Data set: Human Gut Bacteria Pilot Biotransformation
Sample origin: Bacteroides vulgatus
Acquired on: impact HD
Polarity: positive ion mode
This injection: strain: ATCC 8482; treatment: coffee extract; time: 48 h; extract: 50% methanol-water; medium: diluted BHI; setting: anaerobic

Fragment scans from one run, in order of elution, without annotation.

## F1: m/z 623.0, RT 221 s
- 289.9 | 47
- 331.9 | 85
- 351.9 | 67
- 394.0 | 162
- 414.0 | 117
- 416.0 | 132
- 456.0 | 181
- 458.0 | 52
- 476.0 | 213
- 478.0 | 316
- 540.0 | 854
- 541.0 | 91
- 558.0 | 289
- 623.0 | 1000

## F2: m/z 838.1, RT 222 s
- 227.1 | 78
- 245.1 | 1000
- 296.2 | 74
- 342.2 | 84
- 453.2 | 109
- 455.3 | 97
- 583.3 | 251
- 584.3 | 161
- 636.3 | 74
- 638.4 | 109
- 653.4 | 204
- 654.4 | 74
- 827.4 | 99
- 828.4 | 71

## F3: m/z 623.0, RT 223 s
- 289.9 | 53
- 331.9 | 85
- 351.9 | 48
- 394.0 | 166
- 414.0 | 113
- 416.0 | 126
- 456.0 | 130
- 458.0 | 49
- 476.0 | 170
- 478.0 | 305
- 540.0 | 815
- 541.0 | 83
- 558.0 | 310
- 623.0 | 1000

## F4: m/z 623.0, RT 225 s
- 289.9 | 59
- 331.9 | 78
- 351.9 | 57
- 394.0 | 147
- 414.0 | 100
- 416.0 | 115
- 456.0 | 134
- 458.0 | 54
- 476.0 | 183
- 478.0 | 297
- 540.0 | 846
- 541.0 | 103
- 558.0 | 291
- 623.0 | 1000

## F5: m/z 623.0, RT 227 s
- 331.9 | 93
- 351.9 | 61
- 394.0 | 162
- 414.0 | 103
- 416.0 | 118
- 456.0 | 140
- 458.0 | 43
- 476.0 | 194
- 478.0 | 317
- 540.0 | 806
- 541.0 | 86
- 558.0 | 277
- 559.0 | 44
- 623.0 | 1000

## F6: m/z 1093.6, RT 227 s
- 227.1 | 69
- 229.1 | 97
- 344.2 | 1000
- 345.2 | 108
- 472.2 | 105
- 583.3 | 152
- 682.4 | 55
- 687.9 | 54
- 764.4 | 52
- 865.5 | 141
- 926.5 | 375
- 927.5 | 232
- 928.5 | 56
- 1032.6 | 135

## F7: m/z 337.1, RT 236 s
- 70.0 | 110
- 98.9 | 95
- 101.9 | 452
- 110.0 | 347
- 119.9 | 155
- 129.1 | 93
- 130.0 | 98
- 137.9 | 151
- 155.9 | 118
- 179.9 | 386
- 197.9 | 1000
- 216.0 | 952
- 293.0 | 172
- 337.1 | 236

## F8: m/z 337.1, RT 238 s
- 98.9 | 130
- 101.9 | 525
- 110.0 | 426
- 119.9 | 248
- 120.0 | 159
- 129.1 | 129
- 130.0 | 140
- 137.9 | 179
- 179.9 | 344
- 197.9 | 1000
- 216.0 | 836
- 244.1 | 122
- 293.0 | 125
- 337.1 | 207

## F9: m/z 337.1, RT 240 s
- 70.0 | 75
- 98.9 | 144
- 101.9 | 237
- 110.0 | 311
- 119.9 | 201
- 129.1 | 74
- 137.9 | 100
- 155.9 | 110
- 179.9 | 295
- 197.9 | 940
- 216.0 | 1000
- 244.1 | 98
- 293.0 | 141
- 337.1 | 204

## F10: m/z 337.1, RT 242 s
- 70.0 | 122
- 84.0 | 100
- 98.9 | 115
- 101.9 | 512
- 110.0 | 296
- 119.9 | 322
- 137.9 | 90
- 156.0 | 96
- 179.9 | 465
- 197.9 | 984
- 216.0 | 1000
- 244.1 | 130
- 293.0 | 186
- 337.1 | 219

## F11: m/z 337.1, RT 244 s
- 70.0 | 122
- 98.9 | 96
- 101.9 | 421
- 110.0 | 319
- 116.9 | 115
- 119.9 | 224
- 137.9 | 153
- 155.9 | 95
- 179.9 | 352
- 197.9 | 875
- 216.0 | 1000
- 218.0 | 90
- 293.0 | 114
- 337.1 | 119

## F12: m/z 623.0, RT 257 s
- 289.9 | 74
- 331.9 | 103
- 351.9 | 58
- 353.9 | 44
- 394.0 | 155
- 414.0 | 114
- 416.0 | 118
- 456.0 | 175
- 476.0 | 196
- 478.0 | 331
- 540.0 | 843
- 541.0 | 95
- 558.0 | 344
- 623.0 | 1000

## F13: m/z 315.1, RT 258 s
- 98.9 | 484
- 105.0 | 593
- 110.0 | 76
- 116.9 | 306
- 135.0 | 162
- 149.0 | 1000
- 153.0 | 100
- 172.9 | 57
- 174.9 | 56
- 177.0 | 194
- 190.9 | 59
- 195.0 | 535
- 196.0 | 73
- 213.0 | 217

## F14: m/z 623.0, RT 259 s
- 289.9 | 63
- 331.9 | 92
- 351.9 | 64
- 394.0 | 179
- 414.0 | 104
- 416.0 | 161
- 456.0 | 160
- 458.0 | 59
- 476.0 | 197
- 478.0 | 358
- 540.0 | 768
- 541.0 | 102
- 558.0 | 266
- 623.0 | 1000

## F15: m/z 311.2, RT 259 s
- 111.0 | 158
- 152.9 | 137
- 153.0 | 196
- 154.9 | 45
- 163.1 | 51
- 170.9 | 139
- 172.9 | 95
- 181.0 | 64
- 181.1 | 90
- 188.9 | 117
- 191.1 | 159
- 209.1 | 1000
- 210.1 | 158
- 237.1 | 240

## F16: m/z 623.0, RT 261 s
- 287.9 | 41
- 289.9 | 44
- 331.9 | 92
- 351.9 | 50
- 394.0 | 163
- 414.0 | 122
- 416.0 | 92
- 456.0 | 147
- 476.0 | 183
- 478.0 | 311
- 540.0 | 860
- 541.0 | 106
- 558.0 | 291
- 623.0 | 1000

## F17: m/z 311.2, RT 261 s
- 105.0 | 115
- 111.0 | 166
- 152.9 | 254
- 153.0 | 263
- 154.9 | 229
- 170.9 | 404
- 172.9 | 255
- 181.1 | 120
- 188.9 | 370
- 190.9 | 112
- 191.1 | 213
- 209.1 | 1000
- 210.1 | 96
- 237.1 | 217

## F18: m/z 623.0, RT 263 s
- 289.9 | 59
- 331.9 | 68
- 351.9 | 88
- 394.0 | 163
- 414.0 | 107
- 416.0 | 109
- 456.0 | 126
- 458.0 | 54
- 476.0 | 148
- 478.0 | 321
- 540.0 | 866
- 541.0 | 113
- 558.0 | 282
- 623.0 | 1000

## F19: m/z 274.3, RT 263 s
- 88.0 | 59
- 98.9 | 93
- 102.0 | 50
- 106.0 | 102
- 116.9 | 45
- 135.0 | 35
- 136.9 | 28
- 150.9 | 27
- 153.0 | 31
- 172.9 | 36
- 195.0 | 36
- 213.0 | 43
- 256.2 | 111
- 274.3 | 1000

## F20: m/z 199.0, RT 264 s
- 98.9 | 1000
- 116.9 | 545
- 132.9 | 120
- 135.0 | 310
- 142.9 | 59
- 150.9 | 256
- 153.0 | 127
- 154.9 | 48
- 155.9 | 52
- 157.0 | 42
- 169.1 | 42
- 184.0 | 83
- 187.9 | 46
- 199.1 | 95

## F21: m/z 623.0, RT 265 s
- 329.9 | 42
- 331.9 | 84
- 351.9 | 64
- 394.0 | 153
- 414.0 | 107
- 416.0 | 103
- 456.0 | 161
- 458.0 | 45
- 476.0 | 170
- 478.0 | 251
- 540.0 | 801
- 541.0 | 94
- 558.0 | 287
- 623.0 | 1000

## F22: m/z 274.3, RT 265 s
- 88.0 | 109
- 98.9 | 168
- 106.0 | 115
- 116.9 | 114
- 152.9 | 61
- 153.0 | 85
- 170.9 | 94
- 177.0 | 60
- 213.0 | 75
- 231.1 | 57
- 256.2 | 157
- 274.3 | 1000

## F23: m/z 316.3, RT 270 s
- 81.0 | 108
- 95.0 | 144
- 98.9 | 532
- 105.0 | 608
- 109.1 | 117
- 116.9 | 401
- 133.1 | 198
- 141.1 | 140
- 149.0 | 1000
- 153.0 | 131
- 177.0 | 278
- 195.0 | 335
- 198.0 | 108
- 213.0 | 448

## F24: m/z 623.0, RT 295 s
- 287.9 | 53
- 331.9 | 78
- 351.9 | 77
- 394.0 | 163
- 414.0 | 147
- 416.0 | 177
- 456.0 | 169
- 458.0 | 53
- 476.0 | 210
- 478.0 | 360
- 540.0 | 875
- 541.0 | 138
- 558.0 | 350
- 623.0 | 1000

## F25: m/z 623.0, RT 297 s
- 289.9 | 61
- 331.9 | 145
- 351.9 | 83
- 394.0 | 232
- 414.0 | 146
- 416.0 | 183
- 456.0 | 158
- 476.0 | 228
- 478.0 | 323
- 540.0 | 1000
- 541.0 | 142
- 558.0 | 352
- 559.0 | 53
- 623.0 | 998

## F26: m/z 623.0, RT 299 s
- 289.9 | 57
- 331.9 | 68
- 351.9 | 49
- 353.9 | 51
- 394.0 | 160
- 414.0 | 60
- 416.0 | 84
- 456.0 | 143
- 476.0 | 175
- 478.0 | 290
- 540.0 | 796
- 541.0 | 80
- 558.0 | 312
- 623.0 | 1000

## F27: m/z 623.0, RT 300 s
- 289.9 | 59
- 331.9 | 96
- 351.9 | 74
- 394.0 | 191
- 414.0 | 117
- 416.0 | 126
- 456.0 | 139
- 476.0 | 176
- 478.0 | 353
- 479.0 | 56
- 540.0 | 818
- 541.0 | 71
- 558.0 | 315
- 623.0 | 1000

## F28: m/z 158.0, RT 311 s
- 63.9 | 133
- 79.0 | 1000
- 80.0 | 39
- 81.0 | 35
- 95.0 | 92
- 98.9 | 56
- 104.0 | 54
- 117.0 | 50
- 117.5 | 143
- 130.0 | 54

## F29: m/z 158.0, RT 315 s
- 79.0 | 1000
- 81.0 | 64
- 95.0 | 141
- 96.0 | 48
- 98.9 | 101
- 117.5 | 153
- 135.0 | 51

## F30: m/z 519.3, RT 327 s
- 105.0 | 23
- 187.0 | 22
- 363.2 | 15
- 517.4 | 46
- 519.2 | 22
- 519.3 | 1000

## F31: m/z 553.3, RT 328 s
- 104.9 | 31
- 176.0 | 30
- 229.0 | 46
- 251.0 | 73
- 297.1 | 32
- 307.1 | 490
- 308.1 | 50
- 363.2 | 1000
- 364.2 | 196
- 419.2 | 373
- 420.2 | 128
- 475.3 | 101
- 550.6 | 83
- 551.3 | 46

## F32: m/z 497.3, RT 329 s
- 104.9 | 86
- 123.0 | 62
- 177.0 | 42
- 187.0 | 75
- 309.2 | 41
- 441.2 | 291
- 442.2 | 105
- 497.3 | 1000

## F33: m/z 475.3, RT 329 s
- 229.0 | 32
- 251.0 | 735
- 252.0 | 159
- 307.1 | 1000
- 308.1 | 102
- 337.1 | 39
- 362.9 | 33
- 363.2 | 715
- 364.2 | 224
- 365.2 | 40
- 419.2 | 53
- 473.3 | 223
- 475.3 | 33

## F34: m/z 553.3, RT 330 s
- 79.0 | 47
- 197.0 | 29
- 251.0 | 212
- 252.0 | 31
- 307.1 | 617
- 308.1 | 83
- 337.1 | 33
- 363.2 | 1000
- 364.2 | 280
- 419.2 | 309
- 420.2 | 74
- 421.2 | 36
- 475.3 | 57
- 550.6 | 83

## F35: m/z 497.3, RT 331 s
- 128.9 | 47
- 187.0 | 24
- 253.0 | 27
- 309.1 | 37
- 441.2 | 151
- 442.2 | 54
- 497.3 | 1000

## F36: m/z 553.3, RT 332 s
- 79.0 | 31
- 229.0 | 39
- 251.0 | 225
- 307.1 | 601
- 308.1 | 100
- 337.1 | 25
- 363.2 | 1000
- 364.2 | 219
- 365.2 | 24
- 419.2 | 294
- 420.2 | 100
- 475.3 | 82
- 550.6 | 44
- 551.6 | 26

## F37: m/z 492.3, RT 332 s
- 104.9 | 122
- 128.9 | 49
- 161.0 | 46
- 184.9 | 51
- 187.0 | 65
- 244.9 | 71
- 251.0 | 303
- 307.1 | 667
- 308.1 | 104
- 310.1 | 43
- 363.2 | 1000
- 364.2 | 218
- 419.2 | 286
- 420.2 | 94

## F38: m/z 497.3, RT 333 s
- 104.9 | 51
- 128.9 | 47
- 187.0 | 28
- 385.1 | 37
- 441.2 | 191
- 442.2 | 65
- 497.2 | 25
- 497.3 | 1000

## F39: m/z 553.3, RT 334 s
- 79.0 | 33
- 128.9 | 43
- 222.9 | 20
- 251.0 | 180
- 252.0 | 33
- 307.1 | 612
- 308.1 | 96
- 363.2 | 1000
- 364.2 | 275
- 381.2 | 43
- 419.2 | 277
- 420.2 | 78
- 475.3 | 40
- 550.6 | 27

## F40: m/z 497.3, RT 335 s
- 80.9 | 11
- 118.9 | 11
- 187.0 | 19
- 192.9 | 14
- 309.1 | 23
- 337.1 | 10
- 365.2 | 17
- 385.1 | 23
- 441.2 | 290
- 442.2 | 42
- 443.2 | 10
- 459.2 | 15
- 497.3 | 1000

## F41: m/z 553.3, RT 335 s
- 251.0 | 135
- 252.0 | 21
- 307.1 | 450
- 308.1 | 70
- 325.1 | 12
- 363.2 | 1000
- 364.2 | 244
- 365.2 | 14
- 419.2 | 264
- 420.2 | 76
- 421.2 | 18
- 475.3 | 43
- 476.3 | 19
- 550.6 | 20

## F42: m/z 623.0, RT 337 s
- 229.0 | 45
- 331.9 | 61
- 351.9 | 58
- 394.0 | 151
- 414.0 | 106
- 416.0 | 123
- 456.0 | 130
- 458.0 | 46
- 476.0 | 149
- 478.0 | 247
- 540.0 | 799
- 541.0 | 104
- 558.0 | 280
- 623.0 | 1000

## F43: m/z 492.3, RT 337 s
- 104.9 | 61
- 123.0 | 20
- 128.9 | 30
- 251.0 | 338
- 252.0 | 36
- 307.1 | 595
- 308.1 | 124
- 363.2 | 1000
- 364.2 | 323
- 365.2 | 24
- 419.2 | 250
- 420.2 | 71
- 441.2 | 115
- 475.3 | 55

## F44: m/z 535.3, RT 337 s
- 229.0 | 41
- 251.0 | 119
- 307.1 | 287
- 308.1 | 31
- 363.2 | 502
- 364.2 | 133
- 419.2 | 146
- 420.2 | 85
- 441.2 | 121
- 442.2 | 44
- 475.3 | 71
- 497.3 | 1000
- 498.3 | 161
- 515.3 | 26

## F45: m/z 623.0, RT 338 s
- 331.9 | 48
- 351.9 | 48
- 394.0 | 100
- 414.0 | 80
- 416.0 | 70
- 456.0 | 84
- 458.0 | 61
- 476.0 | 158
- 478.0 | 280
- 540.0 | 731
- 541.0 | 74
- 558.0 | 243
- 559.0 | 51
- 623.0 | 1000

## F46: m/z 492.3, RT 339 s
- 104.9 | 54
- 107.9 | 55
- 185.9 | 64
- 197.0 | 49
- 251.0 | 369
- 252.0 | 54
- 307.1 | 758
- 308.1 | 150
- 363.2 | 1000
- 364.2 | 281
- 381.2 | 56
- 419.2 | 246
- 441.2 | 142
- 475.3 | 67

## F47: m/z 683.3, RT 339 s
- 271.0 | 44
- 337.1 | 48
- 497.3 | 41
- 498.3 | 55
- 499.3 | 48
- 519.3 | 1000
- 520.3 | 269
- 521.3 | 57

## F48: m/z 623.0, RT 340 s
- 229.0 | 55
- 329.9 | 54
- 331.9 | 79
- 352.0 | 79
- 394.0 | 141
- 414.0 | 88
- 416.0 | 122
- 456.0 | 120
- 476.0 | 149
- 478.0 | 271
- 540.0 | 842
- 541.0 | 96
- 558.0 | 267
- 623.0 | 1000

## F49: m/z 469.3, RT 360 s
- 184.9 | 190
- 469.3 | 1000

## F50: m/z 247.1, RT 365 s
- 80.9 | 54
- 104.9 | 54
- 124.0 | 1000
- 125.1 | 90
- 148.0 | 122
- 165.1 | 135
- 184.9 | 70

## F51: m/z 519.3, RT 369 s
- 104.9 | 52
- 184.9 | 55
- 187.0 | 47
- 189.0 | 16
- 315.2 | 17
- 517.4 | 17
- 519.3 | 1000

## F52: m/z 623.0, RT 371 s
- 331.9 | 60
- 352.9 | 46
- 353.9 | 70
- 394.0 | 96
- 414.0 | 57
- 416.0 | 80
- 456.0 | 79
- 476.0 | 152
- 478.0 | 221
- 479.0 | 45
- 540.0 | 697
- 541.0 | 53
- 558.0 | 239
- 623.0 | 1000

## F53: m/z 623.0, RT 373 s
- 229.0 | 53
- 329.9 | 46
- 331.9 | 44
- 394.0 | 102
- 414.0 | 104
- 416.0 | 101
- 456.0 | 84
- 476.0 | 138
- 478.0 | 281
- 540.0 | 817
- 541.0 | 44
- 558.0 | 246
- 559.0 | 42
- 623.0 | 1000

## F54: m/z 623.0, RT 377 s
- 184.9 | 61
- 331.9 | 81
- 346.8 | 56
- 353.9 | 57
- 394.0 | 183
- 414.0 | 129
- 416.0 | 87
- 456.0 | 151
- 476.0 | 117
- 478.0 | 271
- 540.0 | 758
- 541.0 | 90
- 558.0 | 270
- 623.0 | 1000

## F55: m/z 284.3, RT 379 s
- 88.0 | 38
- 97.1 | 61
- 102.0 | 45
- 109.1 | 31
- 121.1 | 32
- 142.1 | 37
- 284.3 | 1000
- 284.3 | 114

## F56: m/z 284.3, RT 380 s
- 83.0 | 40
- 114.0 | 39
- 284.3 | 1000
- 284.3 | 227

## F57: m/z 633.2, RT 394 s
- 104.9 | 37
- 184.9 | 140
- 223.0 | 45
- 225.0 | 58
- 266.9 | 39
- 284.8 | 44
- 285.0 | 41
- 299.1 | 57
- 329.2 | 64
- 346.8 | 110
- 356.1 | 45
- 357.0 | 39
- 519.3 | 43
- 633.1 | 1000

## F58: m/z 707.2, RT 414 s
- 184.9 | 157
- 187.0 | 56
- 284.8 | 114
- 337.1 | 39
- 346.8 | 40
- 351.1 | 43
- 357.1 | 51
- 359.0 | 40
- 361.0 | 60
- 365.1 | 42
- 446.7 | 53
- 447.7 | 47
- 495.3 | 43
- 707.2 | 1000

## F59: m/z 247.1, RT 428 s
- 82.9 | 57
- 104.9 | 112
- 107.9 | 68
- 124.0 | 1000
- 125.0 | 79
- 148.1 | 300
- 149.0 | 45
- 184.9 | 120
- 185.9 | 59

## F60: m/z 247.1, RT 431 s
- 80.9 | 51
- 104.9 | 96
- 107.0 | 69
- 124.0 | 1000
- 125.0 | 82
- 148.1 | 298
- 165.1 | 198
- 184.9 | 121
- 245.1 | 46

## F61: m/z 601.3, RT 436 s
- 104.9 | 88
- 184.9 | 223
- 185.9 | 40
- 187.0 | 113
- 242.8 | 67
- 284.8 | 83
- 348.9 | 36
- 376.1 | 32
- 381.2 | 38
- 519.3 | 1000
- 520.3 | 317
- 599.5 | 46
- 599.5 | 65
- 601.5 | 72

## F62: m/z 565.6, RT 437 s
- 123.0 | 89
- 175.0 | 77
- 181.1 | 72
- 184.9 | 519
- 281.3 | 117
- 282.3 | 978
- 283.3 | 233
- 284.8 | 78
- 299.3 | 200
- 309.3 | 168
- 310.3 | 1000
- 311.3 | 209
- 327.3 | 256
- 565.6 | 83

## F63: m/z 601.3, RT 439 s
- 184.9 | 153
- 209.1 | 36
- 244.8 | 29
- 266.9 | 72
- 269.8 | 28
- 284.8 | 39
- 323.1 | 37
- 329.1 | 34
- 337.1 | 39
- 519.3 | 1000
- 520.3 | 293
- 521.3 | 30
- 579.9 | 31
- 601.5 | 226

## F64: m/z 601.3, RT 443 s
- 175.0 | 29
- 184.9 | 107
- 187.0 | 27
- 231.0 | 26
- 269.0 | 34
- 284.8 | 35
- 337.1 | 26
- 348.9 | 23
- 519.3 | 1000
- 519.3 | 22
- 520.3 | 208
- 521.3 | 53
- 599.5 | 37
- 601.5 | 241

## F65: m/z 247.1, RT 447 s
- 82.9 | 34
- 83.0 | 34
- 104.9 | 66
- 107.0 | 37
- 124.0 | 1000
- 125.1 | 49
- 148.0 | 276
- 165.1 | 109
- 184.9 | 153
- 189.1 | 53

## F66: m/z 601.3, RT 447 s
- 184.9 | 74
- 187.0 | 55
- 236.1 | 25
- 266.9 | 28
- 269.8 | 26
- 284.8 | 35
- 344.8 | 29
- 519.3 | 1000
- 520.3 | 301
- 521.3 | 88
- 543.9 | 25
- 599.4 | 29
- 601.5 | 41
- 601.5 | 370

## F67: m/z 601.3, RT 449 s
- 105.0 | 32
- 137.0 | 27
- 161.0 | 36
- 162.0 | 26
- 184.9 | 115
- 187.0 | 42
- 269.0 | 28
- 284.8 | 26
- 519.3 | 1000
- 520.3 | 393
- 521.3 | 82
- 599.5 | 27
- 601.5 | 86
- 601.5 | 369

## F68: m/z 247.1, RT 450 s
- 80.9 | 55
- 82.9 | 58
- 104.9 | 108
- 107.0 | 155
- 107.9 | 50
- 124.0 | 1000
- 125.0 | 125
- 148.1 | 235
- 165.1 | 72
- 184.9 | 240

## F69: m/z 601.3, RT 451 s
- 105.0 | 38
- 184.9 | 87
- 187.0 | 53
- 244.9 | 30
- 275.1 | 32
- 366.8 | 35
- 453.3 | 33
- 519.3 | 1000
- 520.3 | 295
- 521.3 | 52
- 599.5 | 47
- 599.5 | 38
- 601.5 | 72
- 601.5 | 367

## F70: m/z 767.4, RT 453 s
- 102.1 | 43
- 104.9 | 43
- 107.9 | 35
- 184.9 | 82
- 187.0 | 63
- 269.0 | 39
- 284.8 | 35
- 519.3 | 87
- 520.3 | 35
- 685.4 | 1000
- 686.4 | 461
- 687.4 | 103
- 765.4 | 49
- 765.7 | 34

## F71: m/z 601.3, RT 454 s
- 104.9 | 54
- 107.9 | 41
- 123.0 | 44
- 183.0 | 29
- 184.9 | 66
- 187.0 | 51
- 242.8 | 35
- 255.0 | 25
- 519.3 | 1000
- 520.3 | 353
- 521.3 | 69
- 599.5 | 43
- 601.4 | 25
- 601.5 | 246

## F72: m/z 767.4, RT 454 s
- 132.9 | 47
- 176.0 | 31
- 181.1 | 37
- 184.9 | 52
- 187.0 | 45
- 244.9 | 57
- 284.8 | 30
- 519.3 | 80
- 520.3 | 70
- 537.3 | 36
- 587.5 | 33
- 685.4 | 1000
- 686.4 | 563
- 687.5 | 129

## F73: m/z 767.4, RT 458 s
- 102.1 | 75
- 104.9 | 42
- 185.9 | 37
- 187.0 | 64
- 272.0 | 45
- 337.1 | 39
- 407.2 | 39
- 519.3 | 118
- 685.4 | 1000
- 686.4 | 411
- 687.4 | 154
- 703.4 | 51
- 728.0 | 38
- 765.5 | 43

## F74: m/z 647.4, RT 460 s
- 132.9 | 22
- 184.9 | 44
- 187.0 | 17
- 244.9 | 18
- 329.1 | 26
- 337.1 | 17
- 585.5 | 19
- 587.5 | 43
- 644.6 | 22
- 645.5 | 40
- 645.6 | 30
- 645.6 | 19
- 647.4 | 1000
- 647.5 | 23

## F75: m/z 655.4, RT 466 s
- 104.9 | 33
- 184.9 | 86
- 187.0 | 29
- 267.1 | 27
- 338.1 | 37
- 417.2 | 31
- 445.3 | 357
- 446.3 | 33
- 460.3 | 784
- 461.3 | 224
- 462.3 | 45
- 519.3 | 28
- 652.6 | 28
- 655.4 | 1000

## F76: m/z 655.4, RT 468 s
- 184.9 | 98
- 269.0 | 66
- 337.1 | 109
- 445.3 | 177
- 446.3 | 64
- 460.3 | 671
- 461.3 | 220
- 462.3 | 51
- 587.6 | 66
- 653.4 | 45
- 653.5 | 78
- 655.4 | 1000
- 655.6 | 111

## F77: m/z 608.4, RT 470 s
- 104.9 | 48
- 107.9 | 27
- 123.0 | 20
- 128.9 | 16
- 132.9 | 19
- 184.9 | 27
- 187.0 | 29
- 195.1 | 19
- 266.9 | 20
- 269.0 | 16
- 307.2 | 19
- 605.4 | 23
- 606.7 | 18
- 608.4 | 1000

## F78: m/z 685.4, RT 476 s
- 519.3 | 11
- 685.4 | 1000

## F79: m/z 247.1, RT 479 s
- 104.9 | 121
- 107.0 | 52
- 124.0 | 1000
- 125.0 | 85
- 148.1 | 284
- 184.9 | 86

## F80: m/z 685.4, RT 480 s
- 519.3 | 8
- 685.4 | 1000

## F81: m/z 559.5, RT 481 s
- 107.9 | 34
- 172.9 | 43
- 175.0 | 50
- 184.9 | 52
- 211.1 | 55
- 244.9 | 32
- 251.1 | 50
- 255.1 | 36
- 267.1 | 31
- 313.1 | 33
- 323.1 | 36
- 519.3 | 73
- 557.5 | 38
- 559.5 | 1000

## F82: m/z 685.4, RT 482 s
- 519.3 | 13
- 685.4 | 1000

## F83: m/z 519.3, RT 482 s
- 104.9 | 42
- 172.9 | 14
- 175.0 | 10
- 184.9 | 19
- 187.0 | 15
- 205.1 | 10
- 211.9 | 10
- 237.1 | 9
- 357.1 | 14
- 437.2 | 9
- 517.4 | 23
- 517.5 | 9
- 519.3 | 1000
- 519.4 | 9

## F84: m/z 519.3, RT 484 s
- 80.9 | 12
- 104.9 | 35
- 123.0 | 11
- 147.0 | 11
- 175.0 | 22
- 181.1 | 12
- 187.0 | 25
- 211.1 | 11
- 277.1 | 12
- 291.1 | 13
- 333.2 | 10
- 517.4 | 26
- 517.4 | 10
- 519.3 | 1000

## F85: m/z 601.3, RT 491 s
- 104.9 | 37
- 123.0 | 41
- 157.0 | 47
- 162.0 | 46
- 167.0 | 43
- 187.0 | 54
- 266.9 | 37
- 519.3 | 1000
- 520.3 | 303
- 521.3 | 50
- 599.3 | 41
- 599.5 | 187
- 601.4 | 57
- 601.5 | 134

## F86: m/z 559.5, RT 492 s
- 104.9 | 90
- 123.0 | 58
- 176.0 | 48
- 179.0 | 36
- 184.9 | 54
- 187.0 | 78
- 237.1 | 40
- 291.1 | 47
- 307.1 | 37
- 557.4 | 42
- 557.5 | 41
- 559.3 | 42
- 559.4 | 51
- 559.5 | 1000

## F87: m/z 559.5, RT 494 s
- 104.9 | 42
- 195.1 | 34
- 209.1 | 44
- 255.0 | 41
- 520.3 | 47
- 557.4 | 48
- 557.4 | 39
- 557.5 | 87
- 559.3 | 33
- 559.4 | 54
- 559.4 | 33
- 559.5 | 1000

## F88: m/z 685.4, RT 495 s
- 685.4 | 1000

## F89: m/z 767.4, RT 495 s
- 102.1 | 51
- 104.9 | 18
- 685.4 | 1000
- 686.4 | 458
- 687.4 | 127
- 688.4 | 16

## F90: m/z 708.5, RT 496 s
- 71.9 | 54
- 439.2 | 191
- 440.2 | 58
- 495.3 | 590
- 496.3 | 300
- 551.3 | 989
- 552.3 | 329
- 607.4 | 965
- 608.4 | 296
- 609.4 | 99
- 663.5 | 1000
- 664.5 | 373
- 665.5 | 87
- 708.5 | 64

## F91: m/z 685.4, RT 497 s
- 685.4 | 1000
